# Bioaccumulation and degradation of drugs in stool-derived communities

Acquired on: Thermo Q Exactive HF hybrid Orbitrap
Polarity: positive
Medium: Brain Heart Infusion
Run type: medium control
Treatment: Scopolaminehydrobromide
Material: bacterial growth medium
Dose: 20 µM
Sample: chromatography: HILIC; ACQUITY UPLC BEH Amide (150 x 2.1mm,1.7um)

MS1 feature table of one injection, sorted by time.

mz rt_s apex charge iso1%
296.158 154 6.8e5 - -
593.254 154 6.7e5 - -
68.050 154 6.6e5 - -
358.197 154 5.8e5 - -
348.159 154 5.2e5 - -
384.112 154 4.4e5 - -
318.148 154 4.2e5 - -
115.721 154 3.9e5 - -
163.110 154 3.8e5 - -
354.077 154 2.8e6 - -
101.060 154 2.3e6 - -
100.076 154 2.3e6 - -
205.068 154 2.2e6 - -
167.082 154 1.6e6 - -
138.053 154 1.5e6 - -
84.081 154 1.4e6 - -
626.280 154 1.2e6 1 37
628.331 154 1.0e6 - -
445.193 154 9.7e5 - -
553.335 154 9.1e5 1 42
518.246 154 8.1e5 - -
173.092 154 7.1e5 - -
153.066 154 6.9e5 - -
418.146 154 6.9e5 - -
143.118 154 6.1e5 - -
244.093 154 5.9e5 - -
324.059 154 5.9e5 - -
356.180 154 5.4e5 - -
197.053 154 5.2e5 - -
264.108 154 4.3e5 - -
375.188 154 4.1e5 - -
429.198 154 3.7e5 - -
312.153 155 2.8e6 - -
316.137 155 2.6e6 - -
371.229 155 2.4e6 1 20
327.117 155 1.7e6 - -
128.071 155 1.3e6 - -
277.090 155 1.3e6 - -
365.180 155 1.2e6 - -
209.092 155 9.4e5 - -
326.169 155 9.2e5 - -
477.238 155 8.9e5 - -
326.182 155 8.7e5 - -
499.220 155 6.9e5 - -
650.312 155 6.0e5 - -
405.213 155 6.0e5 - -
383.229 155 5.4e5 - -
80.050 155 5.1e5 - -
116.422 155 4.5e5 - -
340.130 155 4.4e5 - -
389.240 155 3.6e5 - -
575.316 155 3.5e5 - -
212.092 155 3.4e5 - -
225.098 155 4.6e6 - -
229.118 155 2.8e6 - -
282.143 155 2.2e6 - -
354.165 155 1.7e6 - -
607.306 155 1.5e6 - -
378.127 155 1.4e6 - -
276.144 155 1.3e6 - -
359.229 155 1.3e6 - -
236.998 155 1.1e6 - -
381.211 155 1.0e6 - -
334.197 155 9.6e5 - -
198.097 155 8.8e5 - -
463.217 155 8.3e5 - -
281.113 155 7.8e5 - -
729.308 155 7.5e5 - -
417.234 155 7.5e5 - -
510.233 155 7.3e5 - -
275.100 155 6.7e5 - -
273.145 155 6.1e5 - -
462.234 155 5.9e5 - -
324.155 155 5.4e5 - -
421.256 155 5.3e5 - -
180.087 155 4.9e5 - -
224.092 155 4.4e5 - -
173.129 155 4.3e5 - -
281.161 155 3.6e5 - -
144.102 156 4.2e6 - -
253.119 156 4.2e6 - -
252.109 156 3.9e6 - -
706.375 156 3.4e6 1 32
356.145 156 3.2e6 1 16
295.129 156 2.4e6 - -
281.075 156 2.3e6 - -
329.182 156 2.2e6 1 20
148.097 156 1.8e6 - -
330.166 156 1.5e6 - -
310.176 156 1.4e6 - -
330.130 156 1.4e6 - -
325.149 156 1.2e6 - -
557.819 156 1.2e6 2 68
472.205 156 1.0e6 - -
342.164 156 8.6e5 - -
174.087 156 7.7e5 - -
215.016 156 7.1e5 - -
368.180 156 7.1e5 - -
470.334 156 6.9e5 - -
111.590 156 6.7e5 - -
561.286 156 6.5e5 - -
329.218 156 6.1e5 - -
144.066 156 6.1e5 - -
452.248 156 6.0e5 - -
132.077 156 5.5e5 - -
229.129 156 5.0e5 - -
375.224 156 4.6e5 - -
160.097 156 4.6e5 - -
347.156 156 4.3e5 - -
305.135 156 3.9e5 - -
270.145 156 3.5e5 - -
134.081 156 4.0e6 - -
488.251 156 3.7e6 1 29
207.080 156 3.4e6 - -
346.198 156 3.0e6 - -
251.106 156 2.5e6 - -
690.344 156 2.0e6 1 40
102.055 156 1.2e6 - -
395.203 156 1.0e6 - -
291.155 156 9.2e5 - -
201.123 156 8.3e5 - -
430.267 156 8.1e5 - -
293.113 156 7.4e5 - -
365.193 156 7.3e5 - -
479.298 156 7.1e5 - -
447.260 156 5.9e5 - -
377.192 156 5.8e5 - -
401.239 156 5.6e5 - -
542.246 156 5.2e5 - -
378.169 156 4.3e5 - -
242.150 156 3.4e5 - -
79.022 156 4.0e6 - -
454.266 156 2.4e6 1 23
343.198 156 2.2e6 1 22
190.107 156 1.9e6 - -
345.213 156 1.7e6 - -
391.198 156 1.6e6 - -
728.305 156 1.6e6 - -
213.123 156 1.2e6 - -
400.219 156 1.1e6 - -
664.328 156 1.1e6 - -
337.161 156 1.0e6 - -
471.189 156 9.8e5 - -
776.346 156 9.6e5 1 31
148.043 156 8.7e5 - -
333.156 156 6.3e5 - -
429.234 156 5.8e5 - -
227.139 156 5.4e5 - -
527.319 156 4.8e5 - -
88.076 156 4.7e5 - -
739.436 156 4.6e5 - -
459.245 156 4.0e5 - -
322.143 156 3.9e5 - -
148.061 156 3.9e5 - -
284.161 156 3.9e5 - -
557.330 156 3.4e5 - -
129.102 157 3.6e6 - -
304.187 157 2.4e6 1 16
603.314 157 2.3e6 1 38
197.090 157 1.7e6 - -
373.208 157 1.2e6 - -
157.097 157 8.7e5 - -
594.325 157 7.7e5 - -
368.230 157 6.9e5 - -
349.208 157 6.1e5 - -
471.257 157 5.6e5 - -
184.072 157 4.9e5 - -
240.134 157 4.4e5 - -
399.224 157 3.8e5 - -
272.124 157 3.7e5 - -
419.244 157 3.6e5 - -
470.261 157 3.4e5 - -
313.115 157 3.3e5 - -
283.127 157 3.5e6 1 15
127.050 157 3.0e6 - -
258.145 157 2.5e6 - -
387.272 157 2.2e6 - -
401.287 157 2.1e6 1 23
578.249 157 2.1e6 1 24
385.220 157 2.0e6 1 16
302.171 157 1.6e6 - -
355.198 157 9.9e5 - -
632.323 157 9.7e5 - -
447.245 157 8.6e5 - -
413.240 157 7.6e5 - -
776.425 157 7.3e5 2 85
435.245 157 6.3e5 - -
310.140 157 5.9e5 - -
785.440 157 5.5e5 - -
446.261 157 5.4e5 - -
405.180 157 5.1e5 - -
288.119 157 5.1e5 - -
471.220 157 4.9e5 - -
821.386 157 4.8e5 - -
176.104 157 4.4e5 - -
505.214 157 4.2e5 - -
122.081 157 4.2e5 - -
106.050 157 3.4e5 - -
188.105 157 3.3e5 - -
217.082 158 4.6e6 - -
